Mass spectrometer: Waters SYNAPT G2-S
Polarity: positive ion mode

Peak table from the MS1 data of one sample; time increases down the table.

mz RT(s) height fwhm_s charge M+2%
277.095 18 3.7e2 16 - -
393.191 18 3.0e2 26 - -
1059.198 18 1.8e2 16 - -
413.250 20 3.8e2 13 - -
124.089 20 1.9e2 20 - -
344.971 22 4.0e2 15 - -
796.682 22 3.3e2 15 - -
225.202 22 2.6e2 34 - -
128.119 22 2.4e2 24 - -
831.603 22 2.2e2 13 - -
181.105 22 2.1e2 13 - -
501.252 24 3.7e2 15 - -
332.834 24 2.7e2 13 - -
781.098 26 3.6e2 45 - -
409.163 29 3.0e2 41 - -
349.166 29 2.9e2 15 - -
359.227 29 2.3e2 15 - -
133.087 29 2.1e2 19 - -
240.222 31 4.3e2 22 - -
326.951 31 2.1e2 17 - -
463.279 31 1.7e2 20 - -
856.614 31 1.7e2 16 - -
816.589 33 4.3e2 22 - -
803.587 33 4.2e2 36 - -
217.102 33 3.7e2 20 - -
694.140 33 2.3e2 19 - -
616.426 33 2.3e2 22 - -
1021.226 33 1.8e2 15 - -
283.166 35 4.3e2 16 - -
301.063 35 2.3e2 11 - -
89.110 35 2.2e2 28 - -
225.155 35 1.9e2 28 - -
922.668 35 1.9e2 17 - -
158.164 37 3.3e2 22 - -
338.326 37 3.0e2 32 - -
122.981 37 2.4e2 21 - -
332.770 37 1.5e2 15 - -
365.139 39 4.3e2 15 - -
822.688 39 3.1e2 26 - -
327.188 39 3.1e2 30 - -
789.575 42 3.1e2 24 - -
853.111 42 2.5e2 9 2 -
178.870 42 2.1e2 32 - -
698.170 42 2.0e2 20 - -
124.025 44 3.7e2 47 - -
868.625 44 3.6e2 60 - -
876.739 44 3.5e2 43 - -
75.094 44 2.7e2 30 - -
369.335 44 2.1e2 17 - -
813.580 46 3.1e2 30 - -
799.625 46 2.9e2 41 - -
441.277 46 2.7e2 45 - -
402.337 46 2.7e2 30 - -
780.092 46 2.4e2 24 - -
837.174 48 4.3e2 13 - -
504.079 48 4.0e2 17 - -
603.497 48 2.8e2 30 - -
200.234 48 2.6e2 38 - -
389.379 48 2.5e2 40 - -
416.018 50 2.6e2 40 - -
575.473 50 2.6e2 17 - -
359.224 53 4.7e2 7 - -
775.569 53 3.0e2 34 - -
146.980 53 2.6e2 23 - -
393.189 53 2.3e2 21 - -
290.873 53 2.3e2 30 - -
368.409 55 4.6e2 15 - -
790.589 55 3.9e2 30 - -
158.012 55 3.4e2 20 - -
228.263 55 2.5e2 24 - -
911.682 55 2.0e2 13 - -
696.608 55 2.0e2 18 - -
563.471 57 4.7e2 71 - -
550.463 57 3.4e2 15 - -
312.351 57 2.9e2 36 - -
828.599 57 2.6e2 49 - -
408.343 57 2.4e2 36 - -
91.057 59 4.6e2 38 - -
732.095 59 4.2e2 28 - -
854.112 59 2.7e2 26 - -
430.066 61 3.9e2 45 - -
820.692 61 3.4e2 13 - -
517.221 61 3.2e2 17 - -
429.220 61 2.6e2 47 - -
839.655 61 2.5e2 53 - -
344.303 61 2.3e2 28 - -
528.480 61 2.2e2 21 - -
283.037 61 1.9e2 17 - -
795.675 63 3.5e2 26 - -
178.872 63 3.4e2 13 - -
663.410 63 3.2e2 41 - -
802.589 63 2.9e2 44 - -
852.735 63 1.9e2 15 - -
1022.227 63 1.7e2 17 - -
333.015 66 4.6e2 30 - -
348.853 66 3.5e2 38 - -
874.304 66 2.6e2 15 - -
213.235 66 2.5e2 21 - -
333.047 68 3.2e2 15 - -
308.839 68 2.2e2 13 - -
860.663 70 4.2e2 28 - -
873.679 70 4.1e2 32 - -
801.637 70 3.6e2 47 - -
522.568 70 3.4e2 17 - -
829.669 70 2.6e2 43 - -
262.974 72 4.5e2 29 - -
1133.230 72 4.1e2 25 - -
530.502 72 2.7e2 13 - -
854.666 72 1.9e2 10 - -
332.293 74 4.7e2 71 - -
357.052 74 3.9e2 44 - -
841.666 74 3.6e2 38 - -
782.670 74 3.5e2 55 - -
590.392 74 3.5e2 15 - -
814.646 74 3.3e2 19 - -
509.426 74 3.2e2 15 - -
240.222 74 2.7e2 21 - -
694.138 74 2.6e2 34 - -
270.306 74 2.5e2 19 - -
332.941 74 2.3e2 11 - -
1058.203 74 2.0e2 19 - -
864.743 74 2.0e2 15 - -
170.126 74 1.9e2 32 - -
775.575 74 1.8e2 25 - -
824.711 76 4.7e2 68 - -
796.684 76 4.7e2 27 - -
801.587 76 4.6e2 58 - -
834.702 76 4.4e2 25 1 -
895.640 76 4.2e2 21 - -
332.961 76 4.2e2 26 - -
429.218 76 4.0e2 19 - -
815.582 76 3.6e2 21 - -
539.133 76 3.4e2 33 - -
575.467 76 3.3e2 49 - -
368.408 76 3.2e2 17 - -
194.114 80 3.2e2 34 - -
732.089 80 2.7e2 32 - -
787.565 80 1.8e2 15 - -
221.078 82 4.0e2 34 - -
105.955 82 3.9e2 19 - -
122.981 82 3.4e2 8 - -
552.476 82 3.0e2 66 - -
579.500 82 2.9e2 15 - -
787.618 82 2.3e2 9 - -
103.078 82 2.1e2 23 - -
416.018 82 2.1e2 23 - -
301.064 84 4.3e2 21 - -
689.154 84 3.7e2 38 - -
773.189 84 3.5e2 17 - -
808.676 84 3.5e2 15 - -
827.592 84 3.4e2 27 - -
273.158 84 3.2e2 56 - -
217.100 84 3.1e2 49 - -
838.725 84 3.1e2 40 - -
578.488 84 3.0e2 30 - -
335.330 84 2.9e2 27 - -
911.688 84 2.5e2 21 - -
431.064 84 2.2e2 23 - -
321.117 84 2.1e2 23 - -
919.649 86 4.2e2 51 - -
841.679 86 3.2e2 33 - -
365.140 86 3.1e2 11 - -
922.668 86 2.5e2 34 - -
284.878 86 2.3e2 17 - -
183.109 86 2.0e2 13 - -
315.240 88 4.3e2 44 - -
338.328 88 4.3e2 21 - -
850.730 88 4.0e2 31 - -
948.216 88 3.4e2 29 - -
107.968 88 3.1e2 44 - -
441.275 88 2.7e2 19 - -
440.189 88 2.6e2 17 - -
861.659 88 2.6e2 19 - -
813.636 88 2.5e2 11 - -
815.644 88 2.4e2 15 - -
837.722 88 2.4e2 27 - -
896.649 90 3.4e2 27 - -
146.925 90 3.0e2 55 - -
327.065 90 2.6e2 55 - -
101.118 90 2.5e2 9 - -
158.163 90 2.5e2 13 - -
789.591 90 1.9e2 13 - -
243.279 93 4.7e2 25 - -
899.683 93 3.8e2 62 - -
544.874 93 3.3e2 19 - -
312.352 93 3.3e2 13 - -
124.088 93 3.2e2 53 - -
504.080 93 2.8e2 27 - -
698.171 93 2.7e2 29 - -
837.186 93 2.6e2 15 - -
89.110 93 2.4e2 15 - -
855.115 93 1.9e2 13 - -
314.329 95 3.7e2 17 - -
947.220 95 3.5e2 9 - -
772.186 95 3.2e2 35 - -
715.123 95 3.0e2 15 - -
342.003 95 2.8e2 11 - -
353.195 95 2.7e2 17 - -
457.328 95 1.6e2 15 - -
911.192 97 4.5e2 33 - -
158.012 97 4.5e2 15 - -
375.198 97 3.8e2 11 - -
185.115 97 3.6e2 23 - -
372.044 97 3.2e2 25 - -
780.099 97 2.7e2 46 - -
306.846 97 2.3e2 17 - -
430.067 99 2.7e2 11 - -
129.103 106 2.9e2 21 - -
245.226 108 4.7e2 42 - -
127.124 108 3.6e2 29 - -
927.127 108 3.3e2 33 - -
753.192 108 2.8e2 49 - -
237.200 110 4.5e2 21 - -
128.119 110 3.9e2 30 - -
170.127 112 4.0e2 36 - -
139.124 112 2.3e2 13 - -
257.227 114 4.1e2 17 - -
837.178 114 3.2e2 36 - -
721.458 114 2.6e2 29 - -
834.702 118 3.7e2 11 - -
402.393 118 3.6e2 13 - -
501.255 120 4.3e2 38 - -
433.260 122 4.5e2 17 - -
923.143 122 3.2e2 38 - -
155.085 122 2.8e2 11 - -
181.106 122 2.3e2 23 - -
859.657 124 4.4e2 21 - -
369.334 124 4.0e2 13 - -
408.343 124 3.7e2 21 - -
470.212 124 3.5e2 31 - -
509.430 124 3.1e2 27 - -
794.670 126 3.6e2 23 - -
862.725 128 4.6e2 32 - -
782.671 128 4.2e2 36 - -
813.636 128 4.1e2 45 - -
472.426 128 3.5e2 47 - -
520.225 128 2.9e2 21 - -
259.249 131 4.5e2 15 - -
346.295 131 4.4e2 51 - -
338.326 131 3.2e2 30 - -
332.364 131 3.1e2 19 - -
896.649 133 4.3e2 23 - -
875.731 133 4.0e2 21 - -
801.584 133 3.9e2 32 - -
487.244 133 2.6e2 15 - -
522.566 135 3.4e2 27 - -
517.223 135 2.7e2 21 - -
374.326 135 2.7e2 15 - -
839.656 135 2.6e2 29 - -
902.748 137 4.4e2 38 - -
602.193 137 4.3e2 21 - -
694.136 137 4.0e2 15 - -
344.301 137 4.0e2 36 - -
270.306 137 3.8e2 55 - -
535.442 137 3.5e2 35 - -
124.025 137 2.8e2 53 - -
825.641 137 2.4e2 23 - -
867.674 139 4.3e2 15 - -
368.411 139 4.3e2 27 - -
867.624 139 4.3e2 59 - -
357.054 139 4.1e2 15 - -
789.587 139 4.0e2 55 - -
530.502 139 3.5e2 45 - -
288.244 139 2.9e2 27 - -
815.654 143 4.6e2 27 1 -
820.683 143 4.4e2 59 - -
124.088 143 4.2e2 17 - -
668.575 143 4.0e2 34 - -
570.149 143 4.0e2 11 - -
863.733 143 3.9e2 27 - -
700.170 143 3.8e2 13 - -
846.197 143 3.7e2 31 - -
874.726 143 3.3e2 55 - -
663.411 143 3.0e2 25 - -
869.695 143 3.0e2 19 - -
926.700 143 2.9e2 19 - -
565.533 143 2.5e2 29 - -
394.422 145 4.5e2 38 - -
551.202 145 3.9e2 27 - -
507.178 145 3.6e2 13 - -
854.667 145 3.5e2 51 - -
715.111 145 3.5e2 21 - -
882.637 145 3.4e2 19 - -
543.134 145 2.5e2 29 - -
332.882 147 4.5e2 42 - -
207.028 147 3.6e2 84 - -
485.183 147 3.4e2 34 - -
835.697 147 3.2e2 36 - -
474.441 147 2.5e2 17 - -
332.921 147 2.3e2 15 - -
538.204 149 4.7e2 32 - -
843.681 149 4.3e2 29 - -
200.234 149 4.2e2 15 - -
315.241 149 4.1e2 91 - -
529.158 149 3.6e2 23 - -
327.065 149 3.5e2 59 - -
696.608 149 3.3e2 15 - -
903.754 149 3.3e2 11 - -
801.638 149 3.2e2 13 - -
416.017 149 3.2e2 13 - -
528.483 149 3.0e2 31 - -
566.491 149 2.9e2 25 - -
364.305 149 2.2e2 25 - -
338.328 151 4.1e2 23 - -
837.172 151 3.6e2 15 - -
834.703 151 3.3e2 21 - -
342.999 151 1.8e2 11 - -
327.370 153 4.5e2 46 - -
215.251 156 4.5e2 36 - -
185.114 156 4.2e2 59 - -
159.098 156 4.0e2 29 - -
327.188 156 4.0e2 23 - -
103.958 156 3.0e2 36 - -
539.136 156 2.2e2 11 - -
542.538 158 4.3e2 29 - -
376.340 158 4.2e2 101 - -
575.465 158 3.5e2 25 - -
215.217 158 3.2e2 29 - -
874.665 160 4.5e2 36 - -
511.187 160 2.8e2 15 - -
694.138 162 3.0e2 57 - -
170.127 162 2.9e2 21 - -
130.160 162 2.5e2 17 - -
120.983 162 2.1e2 23 - -
283.254 162 2.0e2 21 - -
855.611 164 3.7e2 11 - -
243.281 164 3.4e2 21 - -
876.725 164 2.9e2 17 - -
332.930 164 2.7e2 19 - -
389.379 164 2.3e2 13 - -
925.683 166 4.1e2 29 - -
353.196 166 2.5e2 9 - -
579.498 169 4.5e2 38 - -
913.699 169 4.3e2 17 - -
861.658 169 3.5e2 49 - -
538.462 169 3.3e2 17 - -
797.687 169 3.0e2 25 - -
544.879 169 2.7e2 28 - -
91.057 169 2.3e2 27 - -
480.254 169 2.0e2 17 - -
158.012 171 4.4e2 17 - -
855.634 171 4.3e2 23 - -
240.227 171 4.0e2 11 - -
200.233 171 4.0e2 17 - -
530.499 171 3.3e2 8 - -
228.261 171 3.0e2 53 - -
149.023 173 3.5e2 61 - -
335.110 173 2.8e2 19 - -
221.079 175 4.1e2 67 - -
519.110 175 3.8e2 38 - -
96.924 175 3.2e2 25 - -
332.967 175 2.6e2 15 - -
430.066 177 4.1e2 116 - -
653.169 177 3.3e2 19 - -
183.113 177 2.6e2 19 - -
585.185 177 2.3e2 15 - -
881.690 179 4.2e2 31 - -
372.045 179 4.1e2 42 - -
178.871 179 3.3e2 15 - -
283.039 179 3.1e2 17 - -
603.497 183 4.5e2 53 - -
626.164 183 2.8e2 13 - -
489.208 183 2.2e2 17 - -
909.664 185 3.0e2 21 - -
569.207 185 2.8e2 21 - -
326.953 185 2.6e2 25 - -
911.673 187 4.7e2 9 - -
332.910 187 3.1e2 25 - -
907.709 187 2.9e2 48 - -
882.701 187 2.8e2 15 - -
529.226 187 2.8e2 19 - -
273.158 187 2.5e2 11 - -
1058.207 189 4.5e2 11 - -
1128.214 189 4.4e2 21 - -
671.140 189 3.3e2 27 - -
371.044 189 2.9e2 21 - -
430.366 189 2.6e2 11 - -
166.085 189 2.2e2 21 - -
364.304 189 1.9e2 21 - -
578.487 191 4.6e2 70 - -
843.642 191 3.8e2 21 - -
702.089 191 3.0e2 17 - -
429.217 191 2.4e2 19 - -
522.569 194 3.8e2 44 - -
503.076 194 3.7e2 17 - -
215.216 194 3.1e2 23 - -
612.203 194 2.6e2 13 - -
441.275 194 2.6e2 25 - -
841.668 196 3.8e2 19 - -
626.153 196 3.6e2 19 - -
912.681 196 3.5e2 41 - -
103.958 196 3.2e2 21 - -
830.674 196 2.7e2 34 - -
225.157 198 4.8e2 11 - -
855.633 198 4.5e2 25 - -
818.615 198 4.0e2 23 - -
213.158 198 3.7e2 59 - -
430.419 198 3.3e2 8 - -
873.203 198 3.3e2 44 - -
867.681 198 2.8e2 25 - -
